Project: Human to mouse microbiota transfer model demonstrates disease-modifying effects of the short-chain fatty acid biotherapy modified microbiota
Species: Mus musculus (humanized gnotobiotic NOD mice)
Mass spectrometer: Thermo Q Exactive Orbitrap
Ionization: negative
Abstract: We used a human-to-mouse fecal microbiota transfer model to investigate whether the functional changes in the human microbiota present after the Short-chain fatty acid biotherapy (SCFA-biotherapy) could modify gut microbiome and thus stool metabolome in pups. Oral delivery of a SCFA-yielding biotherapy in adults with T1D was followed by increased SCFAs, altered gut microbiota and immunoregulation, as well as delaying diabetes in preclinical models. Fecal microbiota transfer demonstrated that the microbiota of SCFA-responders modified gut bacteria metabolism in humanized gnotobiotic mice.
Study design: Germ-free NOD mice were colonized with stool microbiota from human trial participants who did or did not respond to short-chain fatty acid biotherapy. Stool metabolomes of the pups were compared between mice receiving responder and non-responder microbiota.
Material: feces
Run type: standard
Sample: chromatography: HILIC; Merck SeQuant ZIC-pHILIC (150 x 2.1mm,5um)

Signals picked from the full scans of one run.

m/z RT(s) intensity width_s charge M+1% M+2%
157.0998 229 3.4e5 10 - - -
157.1124 229 3.0e5 9 - - -
157.1449 229 2.8e5 12 - - -
157.1367 229 2.8e5 16 - - -
299.0265 229 2.4e5 15 - - -
157.1232 231 4.3e7 13 1 10 -
520.2707 233 8.0e5 17 1 32 -
564.2606 233 4.0e5 19 1 29 -
498.3494 234 2.7e5 17 - - -
498.2281 234 2.4e5 13 - - -
155.1075 235 4.9e5 16 - - -
498.2890 236 4.3e7 22 1 28 7
285.1820 236 9.1e5 15 1 18 -
163.1127 238 6.7e5 27 - - -
226.1810 238 6.3e5 24 - - -
177.0919 238 4.8e5 19 - - -
149.0970 239 3.2e5 17 - - -
498.3647 239 3.2e5 20 - - -
149.0093 240 1.3e6 16 - - -
106.0409 240 7.9e5 7 - - -
169.1233 240 3.0e5 42 - - -
166.0396 241 1.1e6 15 1 13 -
869.5925 242 6.5e5 20 1 68 24
165.0407 243 1.3e7 16 - - -
143.1076 243 9.1e6 14 1 9 -
148.9524 243 3.4e5 10 - - -
290.1166 243 2.6e5 6 - - -
167.0376 244 9.7e5 15 - - -
324.1378 244 4.1e5 18 - - -
227.2251 244 2.9e5 4 - - -
94.9805 244 1.6e6 16 - - -
281.0817 244 4.4e5 49 - - -
141.0919 244 3.4e5 12 - - -
173.1181 244 2.3e5 13 - - -
109.0406 246 3.2e5 7 - - -
161.0454 248 3.2e5 5 - - -
512.2685 250 1.2e6 26 - - -
327.3097 250 7.2e5 33 - - -
227.1835 250 3.9e5 31 - - -
305.0880 251 4.1e5 13 - - -
805.6043 251 4.0e5 20 1 27 -
416.3013 251 3.8e5 21 - - -
432.3576 251 3.3e5 29 - - -
448.4083 251 2.5e5 16 - - -
227.2014 252 4.7e7 34 1 15 1
94.9805 252 1.5e6 8 - - -
1174.8983 252 3.1e5 16 1 68 -
448.3583 252 3.0e5 20 - - -
311.1844 252 2.3e5 34 - - -
432.2960 253 4.8e7 30 1 25 4
370.2958 253 9.1e6 32 1 25 -
326.3062 253 3.5e6 29 - - -
160.0973 253 1.6e6 30 - - -
388.3065 253 1.3e6 32 1 30 -
820.6134 253 1.2e6 20 1 28 -
714.4761 253 5.3e5 39 - - -
513.2714 253 4.4e5 26 - - -
897.6177 253 3.1e5 17 - - -
511.3028 253 2.9e5 18 - - -
448.3063 254 5.8e7 24 - - -
450.3127 254 3.2e6 24 - - -
487.3053 254 2.7e6 53 - - -
242.1761 254 2.3e6 15 1 20 -
227.1644 254 2.5e5 29 - - -
470.2882 255 8.0e5 28 1 37 -
207.0661 255 7.1e5 15 - - -
267.1939 255 3.2e5 30 - - -
598.5043 255 3.1e5 19 - - -
446.2904 255 2.4e5 17 - - -
803.5998 255 2.4e6 25 1 46 -
448.3713 255 4.4e5 25 - - -
199.0974 255 3.3e5 20 - - -
435.3046 255 2.9e5 29 - - -
237.0766 256 8.2e7 14 1 13 2
449.3097 256 1.7e7 24 - - -
713.4734 256 1.3e6 39 - - -
715.4719 256 5.3e5 36 - - -
311.2228 256 3.3e5 23 - - -
103.0551 256 3.2e5 14 - - -
819.6101 257 2.0e6 21 - - -
489.3025 257 1.0e6 48 1 30 -
488.3084 257 9.5e5 48 - - -
204.0875 257 9.5e5 29 - - -
237.0517 258 4.6e5 11 - - -
237.0368 258 3.1e5 16 - - -
237.1093 258 2.6e5 20 - - -
391.2850 259 2.7e6 27 - - -
372.3020 259 3.5e5 29 - - -
237.0311 259 3.4e5 11 - - -
448.2549 259 3.1e5 24 - - -
385.2339 259 2.5e5 29 - - -
886.5900 261 4.3e5 20 - - -
392.2889 263 7.6e5 25 - - -
887.5843 263 4.2e5 32 - - -
516.2803 264 3.8e6 32 1 26 -
129.0920 264 3.5e6 16 1 9 -
885.5869 265 9.0e5 20 - - -
255.1136 265 2.9e5 19 - - -
514.2841 266 3.0e7 21 1 32 -
171.1025 267 1.2e6 35 1 12 -
537.2676 267 2.5e5 15 - - -
518.2844 267 2.4e5 27 - - -
107.0501 268 2.9e5 17 - - -
740.4943 271 1.1e6 73 - - -
167.1075 272 2.7e5 31 - - -
536.2643 273 6.7e5 21 - - -
106.0409 273 4.8e5 6 - - -
96.9696 275 2.9e5 6 - - -
228.1605 276 2.7e5 15 - - -
741.4964 276 4.7e5 59 - - -
515.3268 282 1.2e6 68 - - -
96.9696 282 2.6e5 18 - - -
106.0409 284 7.9e5 4 - - -
112.9854 286 4.2e5 4 - - -
187.1338 287 4.3e6 18 1 13 1
205.0161 287 3.9e5 14 - - -
171.0484 288 3.6e7 18 1 9 5
205.0360 289 4.2e7 18 1 8 9
127.0586 289 2.4e6 18 - - -
94.9805 289 1.7e6 57 - - -
159.0484 289 6.2e5 18 - - -
139.0763 289 3.0e5 18 - - -
171.0363 289 2.6e5 8 - - -
514.3238 290 4.1e6 83 - - -
294.9033 290 4.2e5 18 - - -
205.0671 290 2.7e5 6 - - -
171.0722 290 2.3e5 6 - - -
159.0845 292 5.8e5 20 - - -
206.9496 294 4.2e5 22 - - -
486.2832 294 3.9e5 13 - - -
334.8958 294 3.8e5 18 - - -
287.0771 295 1.9e6 13 1 13 3
101.0240 295 2.7e5 15 - - -
204.9132 295 2.6e5 22 - - -
207.0119 295 2.5e5 13 1 12 -
464.3011 296 6.8e6 14 1 28 5
182.0457 298 1.6e7 10 1 9 1
138.0559 298 8.2e5 11 - - -
189.0767 299 2.0e6 8 1 8 -
234.0771 299 1.8e6 9 1 16 -
149.0606 299 1.7e6 9 1 10 -
99.0086 299 8.4e5 8 - - -
400.8674 299 2.6e5 18 - - -
216.0663 299 2.5e5 8 1 16 -
115.0763 300 1.7e7 8 1 7 -
214.1447 300 3.3e5 8 - - -
407.2795 301 9.1e5 11 1 30 5
193.0509 301 3.7e5 10 - - -
298.2749 301 7.9e5 41 1 22 -
183.1138 301 4.8e5 7 - - -
530.2784 301 4.2e5 7 - - -
535.2889 301 4.2e5 36 - - -
521.3222 301 3.3e5 6 - - -
192.0664 302 1.5e8 5 1 11 1
172.0978 302 1.2e8 5 1 8 1
121.0657 302 5.0e7 6 1 8 -
113.0607 302 4.9e7 5 1 8 -
165.0555 302 2.1e7 6 1 8 -
106.0423 302 7.3e6 6 1 8 -
130.0872 302 5.1e6 5 1 7 -
277.0827 302 4.5e6 5 1 12 -
157.0868 302 1.9e6 5 - - -
148.0766 302 1.7e6 5 1 10 -
185.1294 302 1.4e6 5 - - -
298.1898 302 1.3e6 5 2 32 -
191.0825 302 1.2e6 6 - - -
214.0483 302 1.1e6 5 1 7 -
138.9857 302 1.0e6 5 - - -
206.0821 302 9.0e5 5 - - -
143.0712 302 8.3e5 5 - - -
185.0817 302 7.7e5 5 - - -
237.1239 302 7.7e5 6 - - -
256.0802 302 7.5e5 5 - - -
387.1531 302 7.1e5 5 - - -
365.1715 302 6.9e5 4 - - -
276.0488 302 6.7e5 6 - - -
317.1137 302 6.7e5 6 - - -
233.1027 302 6.3e5 4 - - -
237.1345 302 6.3e5 6 - - -
173.1174 302 6.2e5 5 - - -
92.0267 302 6.2e5 10 - - -
159.0661 302 6.1e5 5 - - -
107.0500 302 6.0e5 18 - - -
155.0712 302 6.0e5 5 - - -
597.3858 302 5.9e5 5 1 37 -
268.0281 302 5.9e5 5 - - -
259.0908 302 5.4e5 5 - - -
385.1393 302 5.2e5 4 - - -
237.0259 302 5.0e5 5 - - -
254.0408 302 5.0e5 6 - - -
89.0243 302 4.6e5 5 - - -
212.0901 302 4.5e5 5 - - -
407.1218 302 4.4e5 5 - - -
161.0818 302 3.7e5 5 - - -
261.1345 302 3.4e5 5 - - -
367.1838 302 3.0e5 5 - - -
169.0868 302 2.9e5 5 - - -
128.1079 302 2.6e5 4 - - -
215.0929 302 2.6e5 5 - - -
187.0974 302 2.6e5 6 - - -
